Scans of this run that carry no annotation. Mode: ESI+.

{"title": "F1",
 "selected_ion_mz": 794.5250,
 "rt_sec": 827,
 "ions": [[81.071,31],[117.088,64],[159.136,51],[193.149,47],[291.220,28],[341.219,32],[347.250,28],[349.251,28],[349.264,35],[383.326,46],[386.793,52],[398.339,29],[403.293,61],[417.292,32],[426.308,41],[463.329,31],[500.189,28],[539.367,34],[541.396,34],[570.228,38],[596.517,40],[608.319,29],[675.513,40],[692.272,28],[709.081,35],[750.456,38],[776.663,43],[794.531,999]]}

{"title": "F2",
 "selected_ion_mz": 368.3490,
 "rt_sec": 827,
 "ions": [[80.022,281],[167.070,999],[285.109,781],[296.136,562],[312.187,390],[313.316,375],[327.973,624],[350.283,312]]}

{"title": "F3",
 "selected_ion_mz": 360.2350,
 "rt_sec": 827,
 "ions": [[87.047,999],[119.087,930],[127.077,930],[159.043,758],[204.083,655],[217.106,827],[228.138,689],[240.138,758],[255.121,896],[268.295,999],[279.270,965],[282.153,655],[319.193,724],[320.054,689]]}

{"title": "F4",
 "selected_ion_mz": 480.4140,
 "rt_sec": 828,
 "ions": [[67.057,79],[100.081,53],[101.060,65],[107.087,70],[128.071,238],[129.075,67],[130.059,65],[133.088,173],[157.053,53],[168.133,82],[182.155,361],[183.157,62],[195.156,56],[199.157,73],[210.147,999],[210.157,421],[211.148,112],[211.157,64],[247.249,88],[315.150,56],[369.138,62],[428.411,53],[441.302,403],[480.409,59]]}

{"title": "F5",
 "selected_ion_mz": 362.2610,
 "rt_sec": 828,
 "ions": [[115.053,600],[134.099,625],[238.971,500],[300.235,999],[304.248,475],[305.141,500],[321.215,500]]}

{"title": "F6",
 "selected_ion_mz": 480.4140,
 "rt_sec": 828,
 "ions": [[100.069,24],[100.075,61],[101.060,26],[101.112,21],[111.040,26],[111.047,21],[113.094,31],[128.072,230],[129.084,38],[133.079,25],[175.152,26],[180.146,51],[182.146,26],[182.155,96],[183.157,24],[210.152,999],[211.105,21],[211.150,76],[233.135,30],[256.016,25],[277.068,21],[349.234,26],[353.257,21],[398.186,21]]}

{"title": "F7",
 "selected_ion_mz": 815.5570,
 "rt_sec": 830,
 "ions": [[99.083,31],[216.125,31],[355.279,41],[479.278,30],[491.348,30],[512.669,28],[532.938,39],[573.492,34],[621.514,31],[641.133,28],[653.593,41],[752.570,76],[787.045,31],[790.063,31],[815.564,999]]}

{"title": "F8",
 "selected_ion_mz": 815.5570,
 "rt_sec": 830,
 "ions": [[123.078,18],[385.301,16],[436.048,16],[639.545,21],[683.315,23],[787.490,20],[807.078,22],[815.558,999]]}

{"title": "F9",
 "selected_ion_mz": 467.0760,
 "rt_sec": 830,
 "ions": [[89.064,639],[99.126,555],[111.078,583],[131.092,999],[244.220,555],[253.053,666],[283.174,722],[296.259,555],[368.208,528],[440.298,528]]}

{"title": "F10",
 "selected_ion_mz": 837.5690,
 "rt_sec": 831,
 "ions": [[215.161,68],[280.155,80],[314.154,51],[369.375,117],[393.201,94],[435.349,60],[441.222,77],[596.362,54],[819.513,51],[834.231,63],[837.570,999]]}

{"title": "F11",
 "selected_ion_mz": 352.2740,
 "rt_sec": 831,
 "ions": [[74.091,380],[151.146,360],[201.048,420],[201.101,360],[207.133,400],[238.158,739],[251.133,999],[266.145,360],[266.199,480],[279.094,799],[279.107,759]]}

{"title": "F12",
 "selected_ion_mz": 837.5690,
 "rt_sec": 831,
 "ions": [[224.163,36],[367.205,34],[599.453,34],[616.557,54],[663.437,43],[664.119,34],[708.327,45],[792.260,36],[796.079,34],[837.571,999]]}

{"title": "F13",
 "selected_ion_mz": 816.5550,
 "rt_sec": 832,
 "ions": [[221.081,115],[231.217,115],[273.201,339],[332.329,103],[349.253,115],[367.335,115],[378.068,115],[388.290,166],[412.309,126],[456.247,109],[679.450,189],[724.504,149],[753.334,115],[770.552,103],[802.106,103],[816.546,999]]}

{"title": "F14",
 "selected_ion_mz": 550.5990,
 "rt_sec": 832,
 "ions": [[98.986,999],[136.037,696],[141.132,727],[221.150,696],[246.026,575],[284.102,666],[299.250,545],[307.319,606],[438.295,938],[508.305,606],[532.305,666]]}

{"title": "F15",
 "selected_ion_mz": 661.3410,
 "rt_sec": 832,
 "ions": [[237.220,60],[289.198,60],[301.183,67],[391.216,74],[393.270,72],[439.475,43],[460.284,43],[465.340,43],[553.273,43],[582.506,43],[629.082,86],[661.349,999]]}

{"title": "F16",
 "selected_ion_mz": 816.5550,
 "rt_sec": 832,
 "ions": [[101.097,54],[344.041,37],[363.075,37],[398.301,118],[407.200,37],[459.248,70],[477.247,43],[503.322,87],[605.429,35],[651.924,39],[663.355,43],[726.483,46],[766.026,35],[771.659,56],[778.586,120],[816.560,999]]}

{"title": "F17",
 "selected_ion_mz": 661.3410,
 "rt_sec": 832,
 "ions": [[123.080,685],[137.094,856],[143.088,514],[223.158,770],[357.195,514],[408.406,571],[499.984,542],[643.466,685],[649.414,999]]}

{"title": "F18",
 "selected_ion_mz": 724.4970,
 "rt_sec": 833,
 "ions": [[153.107,30],[175.152,40],[383.382,32],[455.198,21],[488.231,20],[495.263,32],[508.410,24],[509.378,30],[567.328,52],[567.360,41],[601.373,29],[606.382,22],[623.387,260],[624.383,55],[624.408,25],[661.421,35],[661.452,24],[661.481,25],[679.453,999],[680.399,32],[680.448,289],[680.483,37],[685.385,51]]}

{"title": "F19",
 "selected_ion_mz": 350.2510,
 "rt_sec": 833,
 "ions": [[80.020,589],[109.102,461],[124.098,999],[214.098,461],[219.115,999],[235.110,538],[235.201,513],[249.108,461],[268.167,768],[268.221,461],[281.191,615],[291.155,513]]}

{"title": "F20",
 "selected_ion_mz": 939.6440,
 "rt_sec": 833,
 "ions": [[103.076,71],[553.099,71],[601.547,94],[618.212,68],[623.564,90],[703.306,79],[828.532,131],[839.515,90],[841.379,71],[893.494,94],[923.997,71],[939.640,999]]}

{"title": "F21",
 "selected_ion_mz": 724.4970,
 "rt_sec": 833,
 "ions": [[439.198,41],[551.339,39],[557.662,31],[567.329,122],[568.351,35],[605.370,52],[618.930,21],[623.376,144],[623.399,297],[624.373,41],[624.394,98],[635.408,23],[661.440,47],[662.430,22],[679.454,999],[679.484,142],[680.455,404],[681.460,103],[685.451,24],[724.491,36]]}

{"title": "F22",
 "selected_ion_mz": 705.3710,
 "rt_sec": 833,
 "ions": [[113.060,428],[114.141,999],[145.097,285],[153.094,285],[227.206,397],[261.130,634],[294.288,349],[331.080,317],[354.270,285],[357.061,349],[362.937,380],[381.329,793],[408.221,476],[429.082,555],[430.089,301],[454.170,317],[562.238,380],[700.133,380],[701.941,317]]}

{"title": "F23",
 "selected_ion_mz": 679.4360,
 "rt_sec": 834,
 "ions": [[225.009,140],[252.198,46],[325.202,77],[343.214,42],[383.124,46],[428.198,66],[455.195,55],[456.190,44],[465.380,52],[511.251,98],[511.274,166],[551.321,46],[567.288,45],[567.323,693],[567.352,72],[605.357,115],[605.378,512],[606.375,249],[606.401,122],[608.411,57],[619.510,50],[623.389,849],[624.382,83],[625.363,46],[633.536,77],[640.130,44],[661.433,999],[662.443,457]]}

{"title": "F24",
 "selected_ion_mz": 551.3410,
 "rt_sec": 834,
 "ions": [[97.101,810],[172.071,513],[187.980,675],[281.174,540],[383.129,756],[398.820,486],[435.257,540],[439.194,729],[511.281,999],[525.398,594],[533.507,486],[551.347,648]]}

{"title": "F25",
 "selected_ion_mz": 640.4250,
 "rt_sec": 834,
 "ions": [[156.195,339],[220.142,453],[255.237,396],[279.100,377],[539.337,585],[584.370,999],[599.467,453],[606.417,358],[622.580,566]]}

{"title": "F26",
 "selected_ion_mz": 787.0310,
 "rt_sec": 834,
 "ions": [[115.075,59],[148.068,53],[175.137,53],[264.131,74],[299.255,65],[355.255,80],[404.208,65],[420.091,62],[468.341,62],[507.219,62],[559.454,59],[564.553,53],[595.397,71],[692.400,65],[751.753,127],[772.135,59],[787.036,999]]}

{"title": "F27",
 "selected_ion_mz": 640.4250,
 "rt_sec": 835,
 "ions": [[104.106,856],[172.129,714],[283.268,642],[398.439,642],[505.330,642],[600.253,999],[612.440,892],[622.368,749]]}

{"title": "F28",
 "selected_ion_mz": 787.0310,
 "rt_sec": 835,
 "ions": [[88.079,70],[180.003,61],[370.297,86],[421.202,79],[423.266,50],[425.326,59],[511.253,40],[621.440,53],[631.285,42],[657.380,61],[769.594,40],[787.035,999]]}

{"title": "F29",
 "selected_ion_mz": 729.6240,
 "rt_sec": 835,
 "ions": [[213.171,785],[358.174,547],[390.260,500],[392.302,452],[443.077,595],[453.282,571],[455.909,476],[457.272,642],[507.844,690],[559.191,500],[604.446,428],[639.419,642],[666.493,452],[670.924,428],[683.453,642],[695.537,999],[729.615,690]]}

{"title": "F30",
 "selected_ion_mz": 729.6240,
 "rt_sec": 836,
 "ions": [[147.069,545],[160.078,727],[174.120,545],[233.127,999],[316.243,696],[333.238,606],[341.264,636],[452.304,545],[454.336,545],[647.372,606],[662.652,666],[667.488,545],[686.482,606]]}

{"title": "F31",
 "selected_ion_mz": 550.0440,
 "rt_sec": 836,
 "ions": [[117.092,856],[178.165,642],[233.174,642],[335.084,714],[345.070,892],[380.757,642],[409.269,642],[448.309,642],[468.976,999],[474.218,892],[532.299,714],[532.913,785]]}

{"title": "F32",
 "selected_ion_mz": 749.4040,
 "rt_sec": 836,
 "ions": [[183.063,28],[190.087,33],[215.143,24],[388.066,21],[388.280,27],[451.364,21],[463.344,21],[522.421,39],[564.473,33],[603.210,32],[623.570,27],[732.548,24],[735.305,26],[749.412,999]]}

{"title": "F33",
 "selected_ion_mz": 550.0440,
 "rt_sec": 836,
 "ions": [[177.091,785],[296.963,642],[300.148,856],[322.208,785],[345.069,714],[389.250,749],[409.770,999],[492.244,856]]}

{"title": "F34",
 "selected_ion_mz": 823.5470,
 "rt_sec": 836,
 "ions": [[158.126,52],[175.135,59],[222.150,47],[228.192,49],[233.169,89],[282.253,73],[343.260,45],[511.385,45],[551.520,56],[565.073,63],[575.478,54],[584.962,96],[606.624,75],[613.289,45],[629.955,56],[697.511,42],[710.992,73],[755.444,45],[823.547,999]]}

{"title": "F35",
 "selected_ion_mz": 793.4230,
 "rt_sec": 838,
 "ions": [[117.107,711],[179.184,303],[239.186,363],[309.278,348],[317.044,303],[317.131,333],[369.196,303],[441.312,363],[456.264,273],[542.443,303],[601.494,999],[650.527,288],[653.253,500],[692.446,636],[713.520,379],[734.440,651],[775.577,303],[776.596,470]]}

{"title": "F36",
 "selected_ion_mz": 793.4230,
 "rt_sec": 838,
 "ions": [[175.131,226],[244.161,134],[321.205,134],[347.240,170],[426.329,514],[458.526,118],[750.605,98],[793.422,999]]}

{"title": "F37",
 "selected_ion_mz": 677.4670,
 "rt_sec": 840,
 "ions": [[83.071,180],[167.097,270],[193.127,400],[194.151,240],[317.190,210],[327.230,360],[333.245,180],[333.304,190],[402.116,200],[426.306,999],[477.325,200],[524.962,190],[540.412,280],[564.338,190],[596.961,460],[636.209,300]]}

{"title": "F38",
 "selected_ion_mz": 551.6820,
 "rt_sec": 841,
 "ions": [[71.083,838],[83.086,580],[108.055,709],[129.095,644],[166.090,677],[202.990,644],[219.076,838],[231.093,612],[384.950,709],[391.160,580],[426.787,999],[473.186,773]]}

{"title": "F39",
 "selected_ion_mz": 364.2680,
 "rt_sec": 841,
 "ions": [[123.126,600],[221.111,833],[223.101,866],[239.096,833],[263.125,966],[263.135,999],[267.107,633],[274.202,633],[306.032,766],[320.147,666],[334.185,966]]}

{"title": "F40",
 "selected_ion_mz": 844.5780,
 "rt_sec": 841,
 "ions": [[88.074,44],[141.092,55],[544.346,67],[567.891,55],[589.449,46],[626.405,53],[660.406,64],[728.424,41],[770.380,48],[785.470,46],[808.568,115],[815.573,69],[844.585,999]]}

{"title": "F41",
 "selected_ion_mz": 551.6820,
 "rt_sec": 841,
 "ions": [[223.047,434],[237.223,456],[278.103,521],[321.086,825],[357.220,413],[363.213,456],[384.198,478],[459.533,521],[486.264,999]]}

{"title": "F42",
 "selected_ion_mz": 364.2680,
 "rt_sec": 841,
 "ions": [[67.058,578],[79.054,657],[109.097,526],[178.971,999],[191.067,552],[203.804,868],[219.091,578],[221.112,657],[223.094,473],[252.168,631],[291.195,473],[293.140,473],[317.186,657],[323.149,789],[336.177,473]]}

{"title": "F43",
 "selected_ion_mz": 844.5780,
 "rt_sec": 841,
 "ions": [[233.185,52],[349.259,57],[366.189,65],[415.329,49],[538.912,52],[549.485,47],[614.369,73],[680.826,96],[762.998,127],[815.573,78],[817.461,57],[826.825,52],[844.589,999]]}

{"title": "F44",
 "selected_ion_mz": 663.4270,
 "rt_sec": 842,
 "ions": [[117.091,194],[123.113,214],[172.118,184],[195.137,275],[227.198,184],[303.037,296],[327.081,245],[349.132,224],[375.321,265],[407.343,204],[407.820,224],[489.375,245],[495.273,408],[517.439,204],[518.436,184],[536.132,224],[551.340,938],[604.415,204],[607.390,999],[608.379,399],[608.401,519],[618.358,184]]}

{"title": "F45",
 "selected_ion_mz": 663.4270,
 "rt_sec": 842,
 "ions": [[101.112,128],[113.060,135],[155.178,305],[156.142,368],[200.122,128],[205.089,220],[217.050,128],[282.165,128],[331.174,142],[383.151,128],[439.196,142],[459.267,128],[496.264,177],[551.295,149],[551.332,999],[607.388,368],[618.357,234],[663.424,564]]}

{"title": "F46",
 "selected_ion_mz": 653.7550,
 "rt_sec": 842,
 "ions": [[147.110,318],[222.083,363],[239.179,303],[267.017,303],[268.271,272],[291.048,303],[305.285,272],[348.179,348],[409.241,272],[474.983,288],[492.065,303],[562.370,318],[583.809,348],[590.585,999],[620.507,272],[635.638,439]]}

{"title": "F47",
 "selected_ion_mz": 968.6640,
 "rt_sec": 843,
 "ions": [[124.096,60],[242.117,76],[610.951,110],[730.489,55],[841.485,52],[845.937,85],[845.960,47],[884.605,52],[909.786,50],[927.180,70],[927.969,52],[952.732,78],[968.665,999]]}

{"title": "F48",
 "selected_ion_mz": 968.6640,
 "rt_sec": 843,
 "ions": [[135.075,47],[207.132,56],[607.196,59],[681.391,63],[717.381,70],[770.021,87],[888.013,49],[928.169,45],[938.993,47],[968.675,999]]}

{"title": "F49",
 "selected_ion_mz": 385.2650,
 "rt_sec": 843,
 "ions": [[97.103,323],[157.086,291],[195.120,356],[222.174,323],[230.186,323],[251.129,307],[367.352,323],[385.269,999]]}

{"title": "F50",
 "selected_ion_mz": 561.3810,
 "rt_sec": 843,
 "ions": [[89.989,416],[117.085,583],[192.184,437],[211.142,416],[225.182,624],[230.130,395],[306.277,999],[430.244,416],[439.812,437],[485.293,541],[500.091,728],[516.317,416]]}

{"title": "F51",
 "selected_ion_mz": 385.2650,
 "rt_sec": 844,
 "ions": [[123.086,999],[136.122,775],[151.080,571],[153.057,387],[161.038,550],[161.097,428],[222.018,387],[231.092,408],[272.244,387],[349.110,489],[367.263,652]]}

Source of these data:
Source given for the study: cover crops
Study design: Root exudates of about 19 cover crop species were profiled by untapped LC-MS/MS in data-dependent acquisition mode. Each species has about three replicates, alongside pooled QC and blank samples. The design supports comparing exudate profiles between species.
Preparation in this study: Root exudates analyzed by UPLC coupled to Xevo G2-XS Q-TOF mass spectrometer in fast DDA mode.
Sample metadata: material: root exudate
Study: CoverCrop RootExudates LCMS/MS DDA
